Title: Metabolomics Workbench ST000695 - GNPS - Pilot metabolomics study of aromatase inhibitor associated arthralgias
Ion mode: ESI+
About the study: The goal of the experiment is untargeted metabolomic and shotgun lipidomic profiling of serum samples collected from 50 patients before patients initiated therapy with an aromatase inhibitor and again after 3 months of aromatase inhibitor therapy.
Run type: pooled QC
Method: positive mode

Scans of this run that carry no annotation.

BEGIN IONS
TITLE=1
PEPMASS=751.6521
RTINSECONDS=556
751.6536 100
59.0626 13
519.4381 8
710.3969 4
710.3669 4
365.1540 4
383.1591 3
491.4068 1
439.3580 1
551.5052 1
END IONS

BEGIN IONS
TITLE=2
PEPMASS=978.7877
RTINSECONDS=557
978.7842 100
784.5829 44
680.6214 11
184.0730 7
918.5710 6
961.7924 5
632.5000 4
603.5284 4
901.7182 3
321.2485 3
END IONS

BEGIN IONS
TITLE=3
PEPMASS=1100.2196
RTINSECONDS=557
1100.2103 100
1067.1465 32
1083.1786 17
816.9904 16
979.0879 15
979.0630 13
221.0799 11
993.1240 8
295.1070 8
594.9202 8
END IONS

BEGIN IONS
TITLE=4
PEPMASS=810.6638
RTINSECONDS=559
184.0726 100
495.4369 33
537.4531 33
565.4822 27
593.5129 19
551.5058 15
465.3976 14
793.6793 14
523.4634 10
627.5329 9
END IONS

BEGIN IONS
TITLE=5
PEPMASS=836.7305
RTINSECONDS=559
836.7269 100
563.4618 36
537.4498 19
549.4836 18
591.4950 17
819.7031 14
523.4700 11
577.5101 7
565.4802 6
551.5000 6
END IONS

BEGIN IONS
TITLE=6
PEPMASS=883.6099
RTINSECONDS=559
195.0349 100
883.6143 77
574.4869 44
572.4717 37
600.5031 21
573.4792 20
866.6872 18
689.5666 15
571.4800 14
598.5008 10
END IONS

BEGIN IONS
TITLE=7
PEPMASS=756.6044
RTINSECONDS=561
756.6027 100
696.5846 45
337.2421 20
184.0718 7
355.2517 6
397.2935 3
714.6041 2
END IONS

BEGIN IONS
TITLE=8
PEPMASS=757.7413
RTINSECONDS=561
757.7403 100
697.5845 62
100.1129 26
337.2426 16
338.2437 12
184.0750 11
355.2572 5
356.2524 5
696.5726 5
398.2976 4
END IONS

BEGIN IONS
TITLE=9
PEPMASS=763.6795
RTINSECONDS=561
466.3949 100
602.5214 74
465.3929 66
464.3801 61
492.4105 43
463.3761 40
681.6217 40
546.4587 39
574.4868 37
746.6349 31
END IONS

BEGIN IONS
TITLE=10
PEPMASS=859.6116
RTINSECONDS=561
859.6166 100
195.0365 98
764.4962 9
799.5551 8
116.9677 7
776.5500 6
184.0730 6
799.5942 6
841.5814 4
END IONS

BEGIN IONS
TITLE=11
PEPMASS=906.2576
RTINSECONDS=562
906.2546 100
429.0871 74
355.0690 55
281.0511 26
341.0175 25
221.0845 23
503.1075 19
889.2316 14
295.1036 14
415.0368 12
END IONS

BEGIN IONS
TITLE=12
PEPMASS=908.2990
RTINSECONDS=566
429.0880 100
431.0866 93
355.0696 82
430.0892 65
357.0680 53
356.0706 43
221.0841 30
281.0508 29
341.0174 29
891.2291 19
END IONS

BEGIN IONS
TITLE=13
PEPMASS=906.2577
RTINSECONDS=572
906.2585 100
429.0887 21
355.0698 14
341.0179 5
281.0509 4
221.0839 3
503.1069 2
889.2316 2
295.1038 1
415.0368 1
END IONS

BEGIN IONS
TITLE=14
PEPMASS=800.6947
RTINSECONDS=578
577.5178 100
527.4088 32
501.3919 26
161.1315 5
END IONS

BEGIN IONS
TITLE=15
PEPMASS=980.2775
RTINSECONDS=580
980.2725 100
503.1053 51
429.0870 50
355.0688 36
281.0505 29
221.0841 18
341.0174 18
963.2495 16
415.0363 14
295.1032 12
END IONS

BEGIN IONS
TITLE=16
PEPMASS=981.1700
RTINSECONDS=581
429.0891 100
504.1086 85
430.0910 84
503.1080 81
355.0703 77
281.0516 65
356.0718 49
221.0850 38
341.0187 35
964.2512 34
END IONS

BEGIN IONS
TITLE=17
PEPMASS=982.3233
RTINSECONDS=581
429.0894 100
505.1072 82
431.0883 81
355.0706 79
503.1081 74
281.0516 72
430.0911 67
504.1089 55
357.0692 46
221.0850 43
END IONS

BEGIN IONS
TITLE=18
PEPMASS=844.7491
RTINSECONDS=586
547.4649 100
827.7011 89
546.4601 80
548.4745 69
599.4935 68
549.4784 66
545.4517 41
598.4907 39
601.5109 31
573.4760 29
END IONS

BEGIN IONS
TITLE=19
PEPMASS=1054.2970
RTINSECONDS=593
1054.2947 100
355.0697 40
503.1074 34
429.0885 32
281.0514 21
1037.2716 19
577.1273 15
221.0845 15
341.0186 12
415.0376 11
END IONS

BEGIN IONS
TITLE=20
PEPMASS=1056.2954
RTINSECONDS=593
1056.2937 100
355.0703 31
429.0893 23
356.0719 20
357.0692 19
1039.2715 19
503.1086 19
505.1070 18
281.0517 17
431.0886 16
END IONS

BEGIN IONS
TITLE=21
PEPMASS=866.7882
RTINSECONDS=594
593.5101 100
551.4998 79
521.4531 62
849.6998 56
577.5197 54
575.5005 53
599.5029 39
545.4568 38
313.2739 24
547.4727 22
END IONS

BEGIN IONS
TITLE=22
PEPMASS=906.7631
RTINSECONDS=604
599.4970 100
561.4849 52
601.5141 51
888.8077 36
597.4858 35
879.7568 19
429.0876 16
355.0645 15
585.4786 14
337.2727 14
END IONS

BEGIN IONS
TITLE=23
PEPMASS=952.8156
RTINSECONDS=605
952.8193 100
100.1127 6
758.5593 4
600.5112 2
355.0696 1
371.1030 1
184.0730 1
574.4986 1
598.4838 1
576.4941 1
END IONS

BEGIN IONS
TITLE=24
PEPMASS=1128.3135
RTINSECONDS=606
1128.3102 100
429.0871 42
355.0692 37
503.1063 26
1111.2874 26
281.0509 18
221.0842 15
341.0179 12
295.1035 12
577.1259 11
END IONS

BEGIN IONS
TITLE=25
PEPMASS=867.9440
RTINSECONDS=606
535.4731 100
573.4959 96
578.5140 62
850.7374 56
579.5443 55
611.8757 47
561.4926 45
580.5151 40
579.5291 40
580.5458 38
END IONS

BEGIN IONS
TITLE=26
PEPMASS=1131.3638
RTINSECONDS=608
355.0701 100
429.0883 97
430.0901 91
1114.2847 84
431.0874 82
356.0715 79
357.0688 66
281.0514 48
221.0848 44
432.0874 39
END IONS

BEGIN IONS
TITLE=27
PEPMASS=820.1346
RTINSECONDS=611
547.4713 100
523.4707 88
575.5026 84
521.4554 56
549.4869 34
603.5327 18
577.5170 14
519.4395 5
END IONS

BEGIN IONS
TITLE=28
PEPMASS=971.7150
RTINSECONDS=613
575.5005 100
195.0353 84
599.5035 50
626.5217 44
911.7040 37
573.4913 35
601.5201 34
954.6566 33
954.7729 25
625.5045 23
END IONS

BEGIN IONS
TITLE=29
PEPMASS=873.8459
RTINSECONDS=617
576.5020 100
600.5028 95
856.7413 86
575.4987 77
599.4996 65
574.4881 53
578.5190 43
602.5187 40
573.4854 36
577.5160 28
END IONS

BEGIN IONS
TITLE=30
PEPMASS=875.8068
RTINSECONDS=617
577.5081 100
578.5125 85
576.5031 75
601.5082 72
858.7505 67
602.5124 67
575.4957 38
600.5045 34
579.5233 20
580.5258 15
END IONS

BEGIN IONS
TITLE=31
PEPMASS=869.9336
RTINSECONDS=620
563.5020 100
601.5172 96
561.4885 85
587.5031 66
575.5045 54
572.5634 31
852.8104 23
811.6038 19
589.5145 15
552.5398 15
END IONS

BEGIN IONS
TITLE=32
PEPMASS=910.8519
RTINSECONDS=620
589.5165 100
892.8422 74
893.7522 43
611.5011 23
623.5001 23
613.5161 20
591.5328 18
563.5018 15
577.5170 15
612.6058 14
END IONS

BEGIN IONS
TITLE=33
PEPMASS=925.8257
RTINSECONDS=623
908.7767 100
652.5374 68
626.5218 66
628.5374 48
576.5069 37
578.5215 36
625.5181 32
651.5332 28
602.5219 28
575.5027 23
END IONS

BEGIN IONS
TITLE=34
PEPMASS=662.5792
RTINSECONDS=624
369.3523 100
365.3211 11
367.3424 6
END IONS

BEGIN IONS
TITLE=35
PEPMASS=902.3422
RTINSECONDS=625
602.5212 100
603.5268 61
604.5362 49
601.5185 38
605.5367 21
885.7727 12
884.7738 11
597.8631 10
579.5198 8
580.5258 7
END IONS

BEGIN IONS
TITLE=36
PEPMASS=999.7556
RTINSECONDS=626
999.7554 100
195.0364 99
982.6889 31
939.7557 14
577.5201 7
982.7321 6
143.1194 6
116.9694 5
END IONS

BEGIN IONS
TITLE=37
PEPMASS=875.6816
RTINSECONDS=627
602.5194 100
576.5035 91
578.5183 83
575.5002 78
601.5156 77
577.5151 70
858.7593 44
604.5346 24
603.5357 11
263.2377 8
END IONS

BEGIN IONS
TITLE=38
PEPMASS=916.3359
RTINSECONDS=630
916.3365 100
611.8781 80
612.8849 72
613.8910 29
610.8712 8
614.8937 3
END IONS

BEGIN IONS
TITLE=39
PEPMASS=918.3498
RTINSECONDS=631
613.8893 100
918.3474 76
612.8848 20
614.8968 20
END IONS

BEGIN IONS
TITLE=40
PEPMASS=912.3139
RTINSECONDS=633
912.3112 100
591.5316 30
608.8577 22
609.8644 21
607.8530 19
894.8604 14
610.8685 13
611.8767 11
589.5174 9
613.5156 8
END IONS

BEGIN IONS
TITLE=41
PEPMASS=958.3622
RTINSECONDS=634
958.3719 100
59.0637 7
941.8054 3
577.5182 3
578.5298 3
941.8408 2
601.5300 2
940.8124 2
551.4964 1
940.8860 1
END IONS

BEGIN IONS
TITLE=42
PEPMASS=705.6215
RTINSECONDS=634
705.6253 100
59.0625 36
184.0728 10
687.4709 4
326.2269 4
195.0359 2
END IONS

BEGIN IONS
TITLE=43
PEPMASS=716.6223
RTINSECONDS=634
370.3535 100
371.3552 58
716.6227 55
369.3504 40
END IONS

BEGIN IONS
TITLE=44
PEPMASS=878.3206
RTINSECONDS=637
578.5208 100
604.5372 70
577.5180 57
579.5241 32
603.5343 28
605.5413 22
END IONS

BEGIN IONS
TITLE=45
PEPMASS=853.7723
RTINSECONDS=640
579.5243 100
580.5270 86
553.5087 58
578.5201 50
554.5115 40
552.5049 35
551.4995 14
577.5193 9
608.5598 4
END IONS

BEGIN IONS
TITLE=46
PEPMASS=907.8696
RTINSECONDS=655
607.5577 100
608.5624 98
606.5495 97
605.5422 71
59.0635 56
578.5214 41
634.5820 37
604.5377 32
577.5185 23
633.5758 19
END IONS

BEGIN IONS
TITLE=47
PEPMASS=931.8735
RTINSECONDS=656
632.5699 100
634.5851 52
631.5657 46
602.5234 42
604.5391 39
630.5521 29
633.5814 25
603.5341 23
601.5196 22
914.8235 17
END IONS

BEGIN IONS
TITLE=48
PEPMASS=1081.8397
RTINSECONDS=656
1081.8328 100
195.0356 84
887.7719 6
867.8038 5
116.9689 4
END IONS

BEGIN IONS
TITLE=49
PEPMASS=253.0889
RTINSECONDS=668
195.0358 100
116.9680 62
59.0626 38
253.0883 13
134.9805 5
END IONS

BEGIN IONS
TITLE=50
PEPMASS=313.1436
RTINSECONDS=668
149.0226 100
91.0556 68
205.0860 30
296.2112 12
150.8468 11
65.0453 7
57.0718 7
215.1284 7
187.1433 6
END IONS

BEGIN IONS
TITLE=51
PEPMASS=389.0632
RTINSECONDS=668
195.0359 100
116.9683 25
371.0521 21
389.0629 7
END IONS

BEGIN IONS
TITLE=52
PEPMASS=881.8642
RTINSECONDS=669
580.5361 100
608.5657 64
579.5363 51
607.5645 24
552.5046 6
551.5055 4
END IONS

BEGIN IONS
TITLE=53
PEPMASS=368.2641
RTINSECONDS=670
351.2407 100
101.0619 59
159.1045 16
307.9840 12
305.1941 12
217.1391 8
293.2262 7
195.0336 6
174.0894 5
351.2129 5
END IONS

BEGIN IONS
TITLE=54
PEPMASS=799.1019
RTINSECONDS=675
411.0452 100
217.0169 58
605.0739 31
799.1057 17
END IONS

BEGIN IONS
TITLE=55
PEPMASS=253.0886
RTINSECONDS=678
195.0354 100
116.9680 57
59.0629 37
253.0873 11
134.9773 6
END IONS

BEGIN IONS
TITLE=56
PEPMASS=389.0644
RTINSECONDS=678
195.0361 100
116.9678 27
371.0527 17
389.0638 6
END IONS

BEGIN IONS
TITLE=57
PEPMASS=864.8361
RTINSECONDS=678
591.5665 100
565.5571 70
563.5345 22
577.5153 16
847.7897 10
565.5109 7
847.8110 7
619.6047 6
593.5839 5
579.5266 4
END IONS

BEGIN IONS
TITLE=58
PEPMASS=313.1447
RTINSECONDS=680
149.0235 100
91.0555 95
313.1482 57
205.0851 25
222.1202 21
269.0385 18
296.1944 8
296.1838 7
116.9673 7
277.2259 6
END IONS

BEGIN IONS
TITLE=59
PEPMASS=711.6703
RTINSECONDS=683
711.6690 100
676.4335 54
59.0635 50
694.4615 22
693.6225 15
411.0453 12
237.0855 10
195.0358 9
694.6418 7
591.5485 6
END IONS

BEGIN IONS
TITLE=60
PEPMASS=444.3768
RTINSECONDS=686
427.3081 100
444.3774 54
59.0647 50
315.1775 45
347.3230 36
427.2552 32
427.3650 28
409.3602 24
195.0341 23
185.1209 21
END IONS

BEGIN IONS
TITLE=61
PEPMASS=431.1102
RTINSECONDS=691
237.0829 100
195.0354 65
116.9681 15
431.1118 9
END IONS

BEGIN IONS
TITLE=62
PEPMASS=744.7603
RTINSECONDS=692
744.7561 100
727.7281 66
447.4923 33
603.5377 21
184.0728 17
684.3806 6
517.5128 6
279.2285 6
709.5085 5
537.4721 5
END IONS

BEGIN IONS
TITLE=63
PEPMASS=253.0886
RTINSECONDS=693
195.0361 100
116.9679 60
59.0628 36
253.0899 11
134.9778 5
END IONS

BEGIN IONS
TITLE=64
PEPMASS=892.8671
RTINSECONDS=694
892.8590 100
593.5833 76
619.5972 73
875.8303 22
591.5761 18
857.7063 12
577.5178 10
605.5522 10
827.6783 10
575.3829 8
END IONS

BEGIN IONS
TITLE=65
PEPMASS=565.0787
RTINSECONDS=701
371.0542 100
195.0359 25
329.0072 14
565.0812 9
310.9966 5
END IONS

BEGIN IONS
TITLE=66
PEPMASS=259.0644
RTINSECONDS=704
259.0641 100
218.0192 13
157.9728 11
158.0119 8
98.9745 6
217.0163 6
198.9985 3
198.9474 2
175.9854 2
180.9817 1
END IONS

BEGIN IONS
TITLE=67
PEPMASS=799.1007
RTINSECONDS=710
411.0461 100
217.0172 55
605.0736 31
799.1011 17
587.0621 4
END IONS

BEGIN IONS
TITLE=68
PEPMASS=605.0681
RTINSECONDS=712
217.0173 100
411.0456 97
605.0750 11
END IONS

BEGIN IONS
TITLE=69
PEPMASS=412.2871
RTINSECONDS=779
218.0211 100
217.0179 99
395.2647 43
310.9783 16
195.0358 14
293.0020 13
232.9825 12
352.0416 11
87.0446 8
196.0384 8
END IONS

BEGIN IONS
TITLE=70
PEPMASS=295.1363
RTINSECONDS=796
237.0828 100
195.0353 86
116.9678 50
134.9781 6
END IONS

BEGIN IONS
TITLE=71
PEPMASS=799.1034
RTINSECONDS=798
411.0456 100
217.0173 60
605.0740 28
799.0988 17
END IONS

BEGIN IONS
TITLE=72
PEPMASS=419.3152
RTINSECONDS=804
419.3123 100
149.0234 73
314.9827 30
195.0350 19
275.1625 16
127.1473 13
71.0877 10
293.1762 10
384.3225 9
85.1026 8
END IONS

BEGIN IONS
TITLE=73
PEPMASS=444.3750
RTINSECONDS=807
444.3776 100
59.0627 52
427.3055 48
315.1787 28
250.1778 21
384.2169 20
427.3766 18
409.3693 11
185.1149 7
347.3152 6
END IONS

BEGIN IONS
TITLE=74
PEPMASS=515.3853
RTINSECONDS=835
515.3817 100
455.0107 40
238.9993 24
195.0354 23
237.0812 18
59.0627 12
455.2206 12
454.9707 10
498.4587 9
457.1132 7
END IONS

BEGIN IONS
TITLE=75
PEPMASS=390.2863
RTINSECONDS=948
196.0388 100
195.0353 96
372.0567 42
116.9679 42
117.9712 13
354.2640 10
390.2848 7
134.9785 6
355.2805 5
336.2513 4
END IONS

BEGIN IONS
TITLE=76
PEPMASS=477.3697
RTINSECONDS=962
477.3709 100
59.0627 45
416.9684 38
195.0361 34
417.0522 32
460.2808 28
442.3298 18
334.9554 15
417.1603 15
416.9481 13
END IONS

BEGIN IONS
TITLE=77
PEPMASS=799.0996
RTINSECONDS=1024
411.0457 100
217.0175 60
605.0729 28
799.1025 17
587.0571 5
END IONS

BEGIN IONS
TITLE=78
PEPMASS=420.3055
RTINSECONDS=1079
420.3062 100
403.2349 26
325.0363 25
59.0623 25
385.3085 24
385.3495 21
129.0201 16
185.0806 16
195.0372 13
329.1565 10
END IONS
